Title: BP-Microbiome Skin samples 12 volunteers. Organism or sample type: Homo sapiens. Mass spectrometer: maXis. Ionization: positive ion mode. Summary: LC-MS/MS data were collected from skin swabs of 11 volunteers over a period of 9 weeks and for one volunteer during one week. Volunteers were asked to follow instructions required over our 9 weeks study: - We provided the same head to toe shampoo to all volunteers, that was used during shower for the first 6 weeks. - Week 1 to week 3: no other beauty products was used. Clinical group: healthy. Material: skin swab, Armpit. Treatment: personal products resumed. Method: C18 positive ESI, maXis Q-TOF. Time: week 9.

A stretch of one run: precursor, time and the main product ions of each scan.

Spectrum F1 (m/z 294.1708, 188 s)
95.0870/59.3 | 139.0519/69.8 | 141.0917/43.0 | 155.1441/68.6 | 175.1453/55.8 | 187.1161/38.4 | 193.1298/20.9 | 199.1010/67.4 | 211.1689/55.8 | 214.0879/40.7 | 276.1332/32.6 | 277.1574/60.4 | 278.1486/50.0 | 286.1120/61.6 | 292.1456/58.2 | 294.1690/100.0

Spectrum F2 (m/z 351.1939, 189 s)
89.0583/46.5 | 93.0683/47.2 | 97.0901/45.7 | 109.0738/52.0 | 116.0218/44.9 | 144.0087/70.8 | 151.0489/44.9 | 154.0616/56.7 | 162.0217/93.7 | 169.1079/58.3 | 180.0489/47.2 | 184.1343/45.7 | 205.1217/79.5 | 277.1418/47.2 | 310.0823/59.9 | 310.1219/47.2 | 316.1605/62.2 | 319.0967/66.2 | 333.1845/100.0 | 335.0981/62.2 | 335.1686/73.2 | 351.1973/74.0

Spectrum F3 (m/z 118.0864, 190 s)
99.0014/6.0 | 118.0864/100.0

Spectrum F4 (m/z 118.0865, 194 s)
96.5054/9.1 | 118.0862/100.0

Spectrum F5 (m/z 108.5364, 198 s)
90.9517/60.0 | 96.0080/100.0 | 98.0208/90.8 | 99.0489/24.6

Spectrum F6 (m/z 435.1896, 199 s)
104.1054/34.2 | 107.0528/27.2 | 108.0506/32.7 | 133.0608/27.2 | 134.0716/23.3 | 137.0690/22.8 | 139.0483/100.0 | 140.0548/33.7 | 187.0973/34.6 | 191.0580/23.3 | 224.9973/24.3 | 232.9260/29.2 | 288.1603/29.7 | 300.1301/27.7 | 303.0714/23.8 | 386.2049/32.2 | 404.4325/23.8 | 412.1245/23.8 | 417.1519/47.0 | 419.1316/24.3 | 433.2421/27.2 | 435.1921/82.7

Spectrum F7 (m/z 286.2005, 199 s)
85.0285/27.9 | 95.0463/22.9 | 159.0761/24.0 | 175.1586/41.5 | 183.0758/18.0 | 183.1296/32.3 | 184.1674/100.0 | 185.1750/55.2 | 190.0921/18.6 | 192.7820/48.1 | 197.0867/18.0 | 225.0910/38.8 | 226.0899/24.6 | 227.1303/29.5 | 233.1111/33.3 | 235.0241/31.2 | 235.1399/29.0 | 251.1259/24.0 | 253.1493/24.0 | 269.2368/21.3 | 275.0150/21.3 | 286.2041/89.1

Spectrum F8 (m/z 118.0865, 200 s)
116.9669/15.5 | 117.9700/13.1 | 118.0869/100.0 | 118.1068/16.0 | 118.1601/8.5

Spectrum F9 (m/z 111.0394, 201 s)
74.9751/95.2 | 79.0181/100.0

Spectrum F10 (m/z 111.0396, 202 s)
87.0067/100.0 | 88.0211/92.4 | 96.0081/86.1 | 99.0124/67.1

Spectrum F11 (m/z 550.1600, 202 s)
90.9745/22.7 | 139.0895/32.6 | 173.0707/21.6 | 180.0730/19.4 | 185.0878/21.2 | 187.1272/22.0 | 204.1736/20.1 | 220.0303/28.9 | 229.1460/23.1 | 241.1371/18.3 | 254.1117/19.4 | 270.0855/20.1 | 270.9617/19.8 | 339.0911/22.7 | 369.1076/21.2 | 375.8715/19.4 | 389.0031/23.4 | 408.1910/21.2 | 433.2526/28.6 | 526.9866/30.8 | 527.8769/21.6 | 550.1563/100.0

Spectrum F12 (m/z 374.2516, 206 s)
93.0683/12.4 | 97.1039/18.3 | 99.0845/20.5 | 127.1095/14.0 | 135.1140/11.3 | 145.0483/12.9 | 162.0180/17.0 | 177.1268/12.4 | 183.1000/15.4 | 205.1177/14.3 | 205.1633/9.4 | 255.1267/15.9 | 262.1471/14.0 | 310.1408/12.1 | 314.8850/10.2 | 320.0242/16.7 | 322.1615/10.2 | 341.1845/10.5 | 354.9170/15.9 | 358.1187/11.1 | 358.1450/10.8 | 374.2526/100.0

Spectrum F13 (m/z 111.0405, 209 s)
79.0162/49.3 | 87.0067/100.0 | 97.0270/97.3 | 97.1039/18.7 | 99.0054/29.3 | 100.0346/50.7

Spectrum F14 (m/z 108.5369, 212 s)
87.0044/100.0 | 88.0267/75.6 | 97.5142/87.8 | 98.5136/98.8 | 98.6082/23.2

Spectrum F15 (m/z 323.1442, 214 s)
105.1057/6.3 | 137.0550/17.1 | 147.0832/13.4 | 179.1059/10.2 | 304.1035/13.4 | 305.1729/12.1 | 306.2253/16.8 | 307.1583/9.7 | 308.1381/10.0 | 320.2448/5.8 | 323.1458/100.0

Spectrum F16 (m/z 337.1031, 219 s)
83.0856/54.0 | 133.1112/38.1 | 170.0503/41.6 | 173.1335/53.1 | 179.0475/28.3 | 181.0694/32.7 | 212.9378/46.0 | 221.0843/48.7 | 223.1404/23.0 | 293.2205/23.0 | 319.2176/41.6 | 319.2886/89.4 | 335.1848/52.2 | 335.2657/31.0 | 337.1007/100.0

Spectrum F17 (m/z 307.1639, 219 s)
85.0303/25.5 | 113.0837/33.6 | 133.0975/21.6 | 144.0112/18.8 | 151.0490/30.3 | 161.0353/22.1 | 162.0257/29.8 | 169.0408/24.5 | 173.0916/26.4 | 179.0475/20.7 | 188.0420/23.6 | 197.1286/17.8 | 233.1506/23.1 | 235.0881/24.5 | 243.1571/19.2 | 246.9536/21.6 | 247.1286/18.3 | 259.0856/25.0 | 266.9063/21.2 | 274.1089/22.1 | 303.9650/27.4 | 307.1661/100.0

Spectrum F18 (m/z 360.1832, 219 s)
99.0826/48.7 | 105.0344/91.0 | 122.0333/65.8 | 152.0377/49.6 | 161.0151/58.5 | 163.0750/100.0 | 174.1000/45.0 | 240.9118/65.8 | 243.1571/45.9 | 245.1388/59.5 | 248.1703/24.3 | 273.2243/43.2 | 297.1653/54.1 | 300.9054/48.7 | 302.9642/38.7 | 315.0897/29.7 | 317.1822/35.1 | 322.6899/51.4 | 323.2222/37.8 | 333.1397/33.3 | 342.0186/39.6 | 342.2025/59.5

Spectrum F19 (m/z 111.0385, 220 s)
88.0202/64.5 | 96.0081/100.0 | 98.8849/13.2 | 100.0268/22.4

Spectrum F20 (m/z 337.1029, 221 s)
111.0803/42.6 | 147.1147/41.0 | 161.1287/57.4 | 162.0181/82.0 | 170.9953/98.4 | 181.0829/91.8 | 195.1215/57.4 | 201.1598/70.5 | 206.1042/78.7 | 209.1145/91.8 | 210.1478/95.1 | 226.9008/57.4 | 265.8520/59.0 | 268.9988/100.0 | 277.1520/75.5 | 283.0105/77.1 | 292.9790/26.2 | 294.0246/62.3 | 318.9940/57.4 | 319.0331/55.8 | 321.3131/42.6 | 335.1822/72.1

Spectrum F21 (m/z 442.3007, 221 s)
101.0592/50.7 | 115.0732/34.3 | 156.0444/37.0 | 161.1186/32.9 | 179.0422/43.8 | 235.1552/44.5 | 249.1860/47.9 | 261.1761/31.5 | 309.0322/32.2 | 310.9081/34.9 | 329.1137/34.3 | 355.0594/32.9 | 390.1686/32.2 | 399.0972/34.3 | 402.9427/36.3 | 405.2205/39.7 | 407.1877/32.9 | 408.1309/45.9 | 425.1888/34.3 | 439.8275/39.7 | 440.3155/35.6 | 442.2962/100.0

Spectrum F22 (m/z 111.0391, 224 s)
98.0326/100.0 | 99.0133/95.2 | 111.0403/79.4

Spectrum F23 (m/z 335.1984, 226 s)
116.0198/100.0 | 144.0246/25.7 | 146.0556/53.7 | 151.0979/27.9 | 155.0007/31.6 | 158.1573/45.6 | 162.0218/91.2 | 193.0277/41.9 | 203.0305/32.3 | 207.0583/47.8 | 215.1422/36.0 | 260.0752/39.7 | 276.9003/35.3 | 281.1607/33.1 | 304.2041/33.1 | 305.2000/47.8 | 316.0643/30.9 | 318.0394/30.9 | 318.1758/63.2 | 325.1406/44.8 | 333.2485/29.4 | 333.2884/30.2

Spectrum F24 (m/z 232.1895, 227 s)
83.0240/25.0 | 88.0799/31.2 | 89.0752/20.5 | 90.8741/3.4 | 106.0910/42.0 | 145.8755/3.4 | 173.0811/28.4 | 183.0677/28.4 | 183.1054/38.1 | 195.1685/26.1 | 199.0956/25.0 | 213.9194/21.0 | 214.1811/39.8 | 215.2006/26.1 | 217.1413/19.3 | 232.1893/100.0

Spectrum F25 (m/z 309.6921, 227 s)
97.1039/50.4 | 125.0960/40.4 | 147.0784/39.7 | 162.0210/100.0 | 162.0484/45.7 | 163.1485/39.1 | 179.0505/82.1 | 179.1264/39.1 | 181.1470/39.7 | 223.0899/47.0 | 227.9829/44.4 | 235.1509/41.1 | 253.1366/41.1 | 273.1947/40.4 | 276.1400/51.0 | 279.1477/44.4 | 281.1740/36.4 | 290.2107/41.1 | 292.2262/47.0 | 298.2014/36.4 | 300.6779/45.7 | 301.6956/39.7

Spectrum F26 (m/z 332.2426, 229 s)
105.0334/51.0 | 107.0487/39.5 | 120.9859/34.4 | 128.0391/44.6 | 139.0474/34.4 | 145.0532/31.2 | 149.0590/89.8 | 150.0610/34.4 | 159.1188/26.8 | 167.0720/31.2 | 185.0636/45.8 | 211.1085/36.3 | 217.1208/36.9 | 225.0450/32.5 | 233.0656/27.4 | 251.1606/33.1 | 270.1705/35.0 | 287.8871/30.6 | 297.0934/43.3 | 317.0583/25.5 | 330.2760/40.8 | 332.2387/100.0

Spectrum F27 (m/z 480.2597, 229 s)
107.0467/42.0 | 137.0597/80.7 | 155.1072/39.5 | 159.0987/42.0 | 161.0176/41.2 | 168.1040/48.7 | 177.1083/48.7 | 184.9905/52.1 | 199.1265/56.3 | 223.0692/41.2 | 245.1140/41.2 | 282.1617/46.2 | 283.0974/51.3 | 283.1678/100.0 | 333.2777/42.8 | 349.1867/61.3 | 419.2008/43.7 | 419.2741/45.4 | 450.2655/61.3 | 462.2437/41.2 | 476.1647/49.6 | 477.2802/42.0

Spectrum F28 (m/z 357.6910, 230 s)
81.0704/47.9 | 104.1065/100.0 | 105.0344/38.9 | 109.0987/45.5 | 113.0224/40.1 | 130.0783/34.7 | 162.0146/38.9 | 165.0533/37.7 | 170.1047/39.5 | 179.0475/76.0 | 184.0746/93.4 | 185.1068/36.5 | 187.0945/41.9 | 189.1203/43.7 | 203.1013/40.1 | 253.1840/39.5 | 258.1093/35.3 | 288.9234/49.7 | 297.1379/35.3 | 321.1098/37.1 | 340.2232/34.7 | 341.2029/35.3

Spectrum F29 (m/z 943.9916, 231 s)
181.0426/41.8 | 217.0768/28.8 | 309.1369/29.4 | 319.1429/36.6 | 321.0635/37.9 | 321.9261/35.9 | 335.0982/32.7 | 369.0502/31.4 | 383.0469/28.8 | 481.2315/35.3 | 495.8805/29.4 | 518.1887/29.4 | 663.9119/39.9 | 723.2245/39.2 | 735.9717/31.4 | 761.7014/43.8 | 774.1677/41.2 | 863.0325/29.4 | 898.2909/34.0 | 902.0424/36.6 | 912.2087/30.7 | 943.9868/100.0

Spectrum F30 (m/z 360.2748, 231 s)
76.0200/26.4 | 105.0343/39.8 | 116.0176/29.9 | 123.0786/28.6 | 144.1042/28.1 | 162.0208/57.1 | 162.0611/23.8 | 163.0754/86.1 | 164.0774/43.7 | 167.0694/29.0 | 179.0288/24.7 | 184.0723/39.4 | 204.1509/23.8 | 254.1775/22.9 | 269.1552/22.9 | 283.1870/27.7 | 294.1607/25.5 | 297.1790/27.3 | 325.2123/30.3 | 344.0620/24.2 | 351.6961/23.4 | 360.2743/100.0

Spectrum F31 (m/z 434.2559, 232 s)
111.0823/80.0 | 133.1020/72.8 | 149.1348/100.0 | 161.0605/67.1 | 173.0576/81.4 | 174.1157/81.4 | 189.8893/61.4 | 193.1216/65.7 | 217.1149/85.7 | 245.0858/94.3 | 246.0703/75.7 | 248.1045/71.4 | 295.0410/61.4 | 300.9261/72.8 | 315.1143/67.1 | 336.2090/68.5 | 351.2303/64.3 | 366.0623/94.3 | 379.2452/91.4 | 401.1609/95.7 | 419.1640/78.6 | 432.2228/78.6

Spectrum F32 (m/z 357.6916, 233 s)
76.0200/14.8 | 86.0968/13.2 | 104.1115/17.7 | 115.0732/13.2 | 135.1326/12.1 | 145.0603/21.8 | 162.0196/36.8 | 163.0762/30.9 | 179.0496/28.2 | 184.0723/100.0 | 185.0807/15.9 | 205.0865/15.3 | 216.0793/12.4 | 220.9396/12.6 | 288.9209/14.0 | 291.1715/13.7 | 297.1414/15.1 | 306.1768/15.9 | 331.1171/17.5 | 341.2177/18.8 | 343.1556/16.9 | 355.2168/17.2

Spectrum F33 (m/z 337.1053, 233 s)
89.0602/61.2 | 122.0202/70.6 | 157.0867/89.4 | 162.0206/51.8 | 164.0258/62.4 | 186.9587/95.3 | 246.1764/100.0 | 293.0844/50.6 | 296.8879/47.1 | 300.9227/45.9 | 313.7926/44.7 | 335.1093/76.5 | 335.2221/36.5

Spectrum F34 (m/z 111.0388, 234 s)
79.0198/24.0 | 88.0233/32.2 | 91.0200/27.5 | 99.0140/100.0 | 100.0127/25.5 | 100.0267/22.4 | 102.0353/60.7 | 106.0125/38.3 | 111.0395/41.8

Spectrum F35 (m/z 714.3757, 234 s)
93.0855/26.2 | 104.1082/34.2 | 106.1149/21.9 | 137.0550/19.3 | 170.1202/19.9 | 179.0489/26.9 | 184.0702/80.4 | 185.0742/18.3 | 192.0732/19.6 | 233.0655/20.3 | 265.1334/21.3 | 297.1069/19.6 | 445.1588/19.9 | 449.8688/22.6 | 470.3522/24.6 | 508.6530/18.9 | 532.0732/20.6 | 660.5916/18.6 | 672.2612/24.3 | 696.3718/22.3 | 711.8768/19.9 | 714.3781/100.0

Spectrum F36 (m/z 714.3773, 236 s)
86.0912/28.7 | 104.1114/39.0 | 181.0448/27.2 | 184.0751/58.4 | 186.1575/28.7 | 197.0670/25.1 | 245.1448/30.2 | 254.1875/29.2 | 277.0390/34.9 | 285.1175/32.8 | 301.1051/33.3 | 319.1675/38.5 | 322.1077/31.3 | 387.3343/27.2 | 395.0997/29.7 | 425.7296/24.1 | 436.2323/26.7 | 440.0480/25.1 | 547.1729/25.1 | 683.1023/32.3 | 708.0997/26.1 | 714.3786/100.0

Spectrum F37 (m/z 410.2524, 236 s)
107.0918/46.4 | 127.1138/31.9 | 148.1264/31.9 | 169.1027/61.6 | 185.1315/55.8 | 213.1552/33.3 | 228.1508/39.1 | 231.1392/31.2 | 259.0757/43.5 | 291.1949/63.0 | 309.1087/31.9 | 323.1361/33.3 | 327.1112/34.1 | 335.1962/33.3 | 342.2021/52.2 | 358.2426/29.7 | 365.2295/29.7 | 385.1582/46.4 | 388.2268/29.7 | 391.2408/31.2 | 394.8785/43.5 | 410.2496/100.0

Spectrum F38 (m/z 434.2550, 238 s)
122.0205/67.5 | 123.0323/74.7 | 124.1240/59.0 | 145.1058/72.3 | 161.1336/61.4 | 165.0508/78.3 | 173.1203/60.3 | 191.0223/62.6 | 199.1320/71.1 | 213.1482/65.0 | 221.1375/79.5 | 243.1570/66.3 | 264.2756/63.9 | 274.9817/68.7 | 290.1885/69.9 | 295.2380/71.1 | 326.9641/63.9 | 334.1636/63.9 | 376.7931/83.2 | 388.6777/71.1 | 432.2523/78.3 | 434.2558/100.0

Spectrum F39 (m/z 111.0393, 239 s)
87.0066/72.6 | 88.0238/94.5 | 97.0255/74.0 | 99.0154/90.4 | 100.0326/60.3 | 102.0347/86.3 | 105.0119/82.2 | 106.0370/94.5 | 107.1247/93.2 | 111.0361/100.0

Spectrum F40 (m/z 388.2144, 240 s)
99.0785/37.8 | 107.0835/41.0 | 108.0898/45.5 | 109.1028/44.9 | 122.0288/41.0 | 149.0206/35.3 | 149.1322/35.3 | 150.0975/36.5 | 151.1075/48.1 | 167.1119/36.5 | 175.1532/42.9 | 182.0683/34.6 | 184.1045/38.5 | 187.1460/34.6 | 199.0925/42.3 | 204.1848/36.5 | 245.1429/39.1 | 249.1812/62.8 | 249.2234/37.8 | 267.1928/75.0 | 315.1670/41.0 | 388.2149/100.0

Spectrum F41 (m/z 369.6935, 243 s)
101.0599/28.9 | 104.1058/30.5 | 116.0155/25.9 | 124.9960/26.9 | 145.0986/33.0 | 151.0955/31.0 | 162.0196/26.9 | 165.0738/28.4 | 181.0427/32.5 | 184.0715/100.0 | 217.1091/37.6 | 241.1433/32.0 | 247.1317/26.9 | 272.1673/31.0 | 277.1718/27.4 | 281.1608/28.4 | 311.1786/28.9 | 317.2017/32.0 | 334.2110/26.4 | 351.1745/29.4 | 353.2039/35.0 | 360.6966/38.6

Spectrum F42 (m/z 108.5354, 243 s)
90.9518/31.8 | 93.2928/4.1 | 98.5096/100.0

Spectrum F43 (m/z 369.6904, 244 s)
76.0235/73.6 | 104.1074/94.5 | 124.9982/46.4 | 138.1371/52.7 | 147.0713/58.2 | 149.1422/49.1 | 162.0207/60.0 | 179.0473/51.8 | 184.0722/100.0 | 185.0982/48.2 | 187.0947/52.7 | 193.1659/44.6 | 231.0881/58.2 | 234.9297/56.3 | 240.1165/44.6 | 258.1088/85.4 | 281.1675/43.6 | 351.0181/59.1 | 353.2040/50.0 | 358.6646/43.6 | 368.1751/56.3 | 369.6859/56.3

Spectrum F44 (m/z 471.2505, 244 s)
99.0846/53.6 | 143.1014/52.7 | 149.1349/49.1 | 161.1413/45.5 | 162.0181/56.3 | 162.0763/81.8 | 175.0693/60.0 | 179.0475/58.2 | 183.0974/50.9 | 237.0858/83.6 | 267.1046/100.0 | 271.8625/45.5 | 293.2206/60.9 | 309.1506/82.7 | 320.0209/55.5 | 329.9546/61.8 | 331.1870/47.3 | 358.1490/50.0 | 360.0891/47.3 | 468.7674/55.5 | 469.2695/50.0 | 471.2523/82.7

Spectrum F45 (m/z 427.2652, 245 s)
101.0592/17.9 | 133.0997/18.2 | 147.1002/19.4 | 191.0993/15.1 | 213.1235/17.6 | 226.0062/17.0 | 236.1439/14.8 | 236.9266/16.7 | 239.1348/17.3 | 249.0573/16.1 | 285.8501/12.3 | 324.1378/17.6 | 340.0069/13.6 | 357.2052/12.7 | 370.8321/20.7 | 391.2019/17.6 | 395.1792/19.4 | 398.1208/17.0 | 410.1655/16.4 | 411.2411/13.6 | 412.3020/20.1 | 427.2642/100.0

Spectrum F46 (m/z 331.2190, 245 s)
97.0980/30.1 | 115.0796/28.0 | 129.0637/42.0 | 130.0505/100.0 | 144.0636/34.2 | 147.0773/57.0 | 149.0613/77.2 | 150.0644/51.8 | 154.9784/27.0 | 167.1414/28.0 | 170.0503/25.4 | 175.1113/27.0 | 208.1152/28.0 | 250.1786/32.1 | 251.1617/25.4 | 286.1997/29.5 | 295.1937/33.2 | 296.1915/49.7 | 296.2169/40.9 | 313.0394/41.5 | 313.2119/55.4 | 331.2216/40.4

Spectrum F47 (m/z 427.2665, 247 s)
114.0900/26.1 | 140.0641/19.4 | 156.0990/32.7 | 171.0653/22.3 | 195.0380/28.0 | 207.1069/24.6 | 222.1407/24.2 | 233.1929/25.6 | 253.1365/19.9 | 258.1776/20.4 | 269.1649/26.1 | 284.1820/20.4 | 324.2235/19.9 | 359.1539/30.8 | 359.2632/20.8 | 371.2035/19.9 | 391.2018/45.5 | 410.2216/22.3 | 410.8441/24.2 | 411.2812/21.8 | 424.7583/23.2 | 427.2641/100.0

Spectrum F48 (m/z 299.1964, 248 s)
95.0870/55.4 | 114.0900/44.6 | 129.0663/100.0 | 130.0511/77.7 | 137.1318/48.8 | 145.1034/17.4 | 183.1807/32.2 | 192.0843/47.9 | 206.1240/37.2 | 211.8282/23.1 | 221.0577/50.4 | 263.1587/28.9 | 263.2006/44.6 | 266.1631/32.2 | 281.1794/37.2 | 281.9078/34.7 | 282.1649/51.2 | 283.1623/46.3 | 299.1924/71.1

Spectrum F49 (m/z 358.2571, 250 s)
92.0489/13.5 | 95.0851/12.1 | 95.0986/18.3 | 96.0860/7.8 | 137.1295/34.2 | 144.1005/13.3 | 145.0459/16.1 | 146.1805/6.9 | 155.1414/11.2 | 163.0764/25.4 | 169.1623/12.4 | 205.1576/8.8 | 300.1919/12.6 | 323.1935/8.6 | 324.1555/7.8 | 325.2911/11.4 | 331.2049/8.8 | 340.1351/14.0 | 341.1918/12.1 | 349.1692/15.9 | 356.2814/7.4 | 358.2573/100.0

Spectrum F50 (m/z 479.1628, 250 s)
103.8966/24.9 | 123.0764/20.6 | 142.9443/18.7 | 179.1086/25.3 | 181.0453/45.9 | 225.1671/23.0 | 235.0453/19.5 | 304.1347/18.7 | 327.1635/36.2 | 345.1718/83.6 | 354.8008/22.2 | 363.1865/30.7 | 364.1895/19.5 | 369.2258/20.2 | 427.1214/22.2 | 443.1443/100.0 | 443.2316/25.7 | 459.1202/20.2 | 461.1476/51.4 | 470.4126/24.9 | 476.0690/23.0 | 479.1642/51.8

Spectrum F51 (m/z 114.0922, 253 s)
114.0178/8.3 | 114.0907/100.0 | 114.1134/15.6 | 114.1559/2.8

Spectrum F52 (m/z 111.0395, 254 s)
88.0232/100.0 | 96.0100/66.7 | 101.9164/7.1

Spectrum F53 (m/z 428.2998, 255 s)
85.0266/8.9 | 99.0806/22.1 | 107.0857/10.1 | 125.0959/15.8 | 144.0994/11.4 | 145.0483/24.5 | 163.1155/13.6 | 165.0891/9.3 | 189.1617/11.6 | 213.0537/9.1 | 216.1815/9.1 | 217.1383/8.7 | 284.1719/13.6 | 296.2407/9.1 | 339.1898/13.2 | 345.1357/10.7 | 369.2182/17.4 | 376.2685/10.1 | 411.2409/10.1 | 413.1217/10.1 | 413.2085/8.9 | 428.2994/100.0

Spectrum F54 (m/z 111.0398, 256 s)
88.0220/100.0 | 90.0101/88.5 | 96.0080/59.0 | 97.0060/72.1

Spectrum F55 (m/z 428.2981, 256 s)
85.0449/26.4 | 85.0632/20.9 | 99.0806/21.8 | 133.1005/20.9 | 139.0356/26.4 | 144.1017/20.5 | 145.0507/25.9 | 189.1640/30.4 | 211.0996/28.2 | 217.1412/27.7 | 225.1827/27.7 | 226.1077/22.7 | 249.2016/26.8 | 277.1782/23.2 | 336.1251/22.7 | 351.1854/20.9 | 377.2794/24.5 | 387.2015/26.4 | 395.2462/26.4 | 411.2248/22.7 | 418.7245/21.8 | 428.2987/100.0

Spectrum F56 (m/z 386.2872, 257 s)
83.0439/29.4 | 85.0315/49.5 | 99.0806/28.3 | 121.0668/29.9 | 144.1041/24.2 | 149.1372/23.2 | 151.0783/26.8 | 161.1336/28.9 | 191.1129/25.3 | 205.1946/26.3 | 217.0885/21.7 | 225.1850/27.3 | 243.0795/33.5 | 314.6627/29.9 | 325.1656/26.8 | 337.1171/41.2 | 341.8567/23.7 | 351.2562/34.0 | 354.2917/27.8 | 365.0702/25.3 | 384.2704/34.0 | 386.2859/100.0

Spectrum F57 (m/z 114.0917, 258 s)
98.4050/15.8 | 114.0918/100.0

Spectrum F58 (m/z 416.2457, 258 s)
122.0263/46.4 | 124.0243/49.0 | 127.0781/37.1 | 149.1348/53.7 | 167.0668/43.7 | 167.0919/35.8 | 171.1200/37.1 | 175.1416/37.7 | 177.1255/100.0 | 189.1366/37.7 | 191.0690/37.7 | 193.0857/37.7 | 195.1340/55.0 | 198.1262/37.7 | 211.0939/42.4 | 250.9337/38.4 | 257.1182/40.4 | 259.2029/37.1 | 277.2149/37.7 | 298.1393/34.4 | 381.2166/58.9 | 414.2816/41.7

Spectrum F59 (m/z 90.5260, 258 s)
88.0202/100.0

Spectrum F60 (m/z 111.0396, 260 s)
87.0030/54.0 | 88.0228/100.0 | 97.0941/28.1 | 102.1372/18.0 | 106.0330/44.9

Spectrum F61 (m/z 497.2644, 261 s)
89.0602/39.9 | 90.9764/33.5 | 109.0987/34.8 | 121.0974/34.8 | 130.0533/44.9 | 135.1163/34.2 | 144.0779/34.2 | 179.1352/40.5 | 207.0497/33.5 | 220.8331/34.8 | 221.1297/43.0 | 297.0316/34.8 | 302.2206/33.5 | 319.2317/48.1 | 320.2341/52.5 | 343.2174/35.4 | 353.0992/34.8 | 397.2129/40.5 | 430.1918/34.8 | 440.2902/35.4 | 479.2580/34.2 | 497.2618/100.0

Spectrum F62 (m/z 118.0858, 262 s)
118.0316/14.7 | 118.0866/100.0

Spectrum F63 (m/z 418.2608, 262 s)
81.8904/35.8 | 96.0938/28.4 | 109.1049/34.1 | 119.0932/36.9 | 122.0313/36.9 | 136.1187/38.1 | 137.1318/31.8 | 141.0941/34.7 | 149.0207/33.5 | 161.1402/36.9 | 171.1017/39.8 | 179.1411/81.2 | 189.1148/34.7 | 197.1530/100.0 | 229.1309/29.0 | 243.1477/35.8 | 267.0654/27.8 | 279.2281/31.2 | 300.0610/33.5 | 365.2297/32.4 | 381.2514/28.4 | 418.2556/69.9
